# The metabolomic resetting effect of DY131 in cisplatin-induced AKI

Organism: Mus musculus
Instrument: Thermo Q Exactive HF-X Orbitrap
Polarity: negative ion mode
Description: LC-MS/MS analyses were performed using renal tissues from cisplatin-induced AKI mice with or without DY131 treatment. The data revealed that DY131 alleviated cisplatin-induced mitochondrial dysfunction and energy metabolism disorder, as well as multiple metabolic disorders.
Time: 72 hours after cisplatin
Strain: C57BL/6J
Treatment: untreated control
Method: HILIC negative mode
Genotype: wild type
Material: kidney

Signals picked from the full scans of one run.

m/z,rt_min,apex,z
292.891,9.98,3.0e4,-
244.960,9.98,1.9e4,-
168.980,9.98,1.5e4,-
139.937,9.99,2.1e4,-
170.081,9.99,1.3e4,-
499.150,9.99,1.1e4,-
114.935,10.01,1.7e5,-
198.982,10.01,5.7e4,-
312.171,10.01,4.4e4,-
102.018,10.01,2.6e4,-
167.118,10.01,2.2e4,-
160.039,10.01,1.6e4,-
197.993,10.01,1.5e4,-
104.034,10.01,1.4e4,-
278.176,10.01,9.7e3,-
137.939,10.02,1.2e5,-
308.186,10.02,1.8e4,-
335.902,10.02,1.6e4,-
338.896,10.02,9.9e3,-
358.909,10.02,9.2e3,-
232.924,10.04,1.0e5,-
310.902,10.04,3.2e4,-
348.934,10.04,1.8e4,-
222.967,10.04,1.7e4,-
304.928,10.04,1.3e4,-
166.983,10.06,1.5e5,-
286.911,10.06,4.1e4,-
210.931,10.07,1.2e5,-
256.960,10.07,4.6e4,-
209.933,10.07,3.3e4,-
164.034,10.07,2.8e4,-
173.956,10.09,6.6e4,-
360.935,10.09,1.6e4,-
139.050,10.09,1.4e4,-
299.971,10.09,1.3e4,-
196.994,10.10,1.6e5,-
336.898,10.10,6.7e4,1
300.967,10.10,3.2e4,-
334.938,10.10,1.8e4,-
209.045,10.12,1.8e4,-
